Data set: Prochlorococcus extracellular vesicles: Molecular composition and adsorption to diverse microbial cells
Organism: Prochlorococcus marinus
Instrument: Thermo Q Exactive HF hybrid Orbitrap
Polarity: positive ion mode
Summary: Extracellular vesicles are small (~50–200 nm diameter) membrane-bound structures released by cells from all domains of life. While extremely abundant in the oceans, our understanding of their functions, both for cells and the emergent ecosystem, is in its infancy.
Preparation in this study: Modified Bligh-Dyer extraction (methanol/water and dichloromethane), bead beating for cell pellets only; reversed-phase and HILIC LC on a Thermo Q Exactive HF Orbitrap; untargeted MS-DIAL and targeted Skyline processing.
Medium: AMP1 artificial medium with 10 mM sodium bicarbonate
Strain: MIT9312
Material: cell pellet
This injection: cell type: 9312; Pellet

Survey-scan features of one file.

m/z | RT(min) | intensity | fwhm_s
182.077 | 19.88 | 1.3e6 | 479
197.008 | 20.03 | 1.3e6 | 412
103.087 | 20.44 | 1.6e6 | 12
119.082 | 20.44 | 1.1e6 | 12
151.035 | 20.47 | 2.1e6 | 480
119.082 | 20.75 | 1.4e6 | 7
139.018 | 21.41 | 4.3e6 | 469
119.082 | 21.41 | 1.5e6 | 5
214.090 | 21.68 | 1.3e6 | 176
114.092 | 21.90 | 9.2e5 | 508
103.087 | 21.91 | 1.8e6 | 15
119.082 | 21.93 | 1.3e6 | 15
122.007 | 22.30 | 2.0e6 | 65
163.033 | 22.30 | 1.9e6 | 20
161.999 | 22.33 | 1.7e6 | 15
144.927 | 22.33 | 9.4e5 | 12
120.972 | 22.35 | 2.6e6 | 12
160.965 | 22.35 | 9.9e5 | 16
186.944 | 22.36 | 6.1e6 | 15
202.922 | 22.38 | 1.1e6 | 15
98.072 | 22.39 | 4.8e6 | 756
103.087 | 22.39 | 4.0e6 | 5
119.082 | 22.39 | 3.6e6 | 5
85.077 | 22.39 | 3.3e6 | 5
111.092 | 22.39 | 1.2e6 | 4
87.056 | 22.39 | 7.4e5 | 280
226.936 | 22.41 | 5.7e6 | 15
358.880 | 22.41 | 3.3e6 | 14
530.814 | 22.41 | 8.7e5 | 7
266.929 | 22.41 | 7.7e5 | 14
308.886 | 22.41 | 7.4e5 | 14
292.908 | 22.42 | 5.4e6 | 14
464.844 | 22.42 | 3.1e6 | 25
332.901 | 22.42 | 1.6e6 | 14
372.893 | 22.42 | 9.1e5 | 33
268.893 | 22.42 | 7.4e5 | 15
398.872 | 22.44 | 2.5e6 | 14
254.931 | 22.44 | 8.3e5 | 15
570.810 | 22.45 | 1.3e6 | 40
504.836 | 22.47 | 1.1e6 | 12
676.774 | 22.47 | 9.5e5 | 39
320.904 | 22.53 | 1.1e6 | 43
544.829 | 22.53 | 7.2e5 | 29
536.165 | 22.56 | 2.5e6 | 4
171.149 | 22.56 | 8.5e5 | 4
83.061 | 22.59 | 2.6e6 | 4
85.077 | 22.60 | 1.2e6 | 4
119.082 | 22.60 | 1.2e6 | 5
103.087 | 22.60 | 1.1e6 | 5
382.904 | 22.62 | 7.4e5 | 30
358.892 | 22.63 | 7.0e6 | 29
779.834 | 22.63 | 9.5e5 | 26
380.900 | 22.65 | 2.5e7 | 38
610.865 | 22.65 | 1.3e7 | 29
442.901 | 22.65 | 7.3e6 | 37
527.887 | 22.65 | 2.1e6 | 29
747.830 | 22.65 | 1.3e6 | 22
549.869 | 22.66 | 1.5e6 | 29
185.115 | 22.66 | 9.5e5 | 39
594.804 | 22.66 | 8.0e5 | 26
605.793 | 22.68 | 1.3e6 | 24
689.775 | 22.68 | 1.1e6 | 8
705.839 | 22.68 | 1.0e6 | 23
667.795 | 22.68 | 9.5e5 | 22
817.721 | 22.68 | 8.8e5 | 21
890.708 | 22.68 | 7.4e5 | 23
170.950 | 22.68 | 7.3e5 | 30
296.918 | 22.69 | 3.0e7 | 39
358.918 | 22.69 | 1.0e7 | 30
769.812 | 22.69 | 2.2e6 | 25
831.812 | 22.69 | 1.7e6 | 24
873.803 | 22.69 | 1.6e6 | 25
802.781 | 22.69 | 1.1e6 | 25
685.829 | 22.69 | 1.1e6 | 22
659.778 | 22.69 | 1.1e6 | 26
169.949 | 22.69 | 1.0e6 | 39
729.793 | 22.69 | 9.2e5 | 25
382.878 | 22.69 | 8.3e5 | 33
806.728 | 22.69 | 7.9e5 | 18
859.711 | 22.69 | 7.8e5 | 25
801.313 | 22.69 | 7.8e5 | 22
843.804 | 22.69 | 7.7e5 | 19
212.936 | 22.71 | 7.3e6 | 39
341.885 | 22.71 | 2.1e6 | 36
695.851 | 22.71 | 1.3e6 | 28
465.887 | 22.71 | 1.2e6 | 29
620.798 | 22.71 | 1.1e6 | 28
762.765 | 22.71 | 9.3e5 | 23
253.962 | 22.71 | 8.9e5 | 33
854.295 | 22.71 | 8.0e5 | 24
764.739 | 22.74 | 7.4e6 | 27
129.957 | 22.74 | 5.2e6 | 41
862.812 | 22.74 | 3.6e6 | 27
106.972 | 22.74 | 1.7e6 | 13
833.784 | 22.74 | 1.7e6 | 25
447.850 | 22.74 | 1.7e6 | 28
236.922 | 22.74 | 1.5e6 | 30
425.868 | 22.74 | 1.1e6 | 28
554.825 | 22.74 | 1.1e6 | 27
593.807 | 22.74 | 8.4e5 | 27
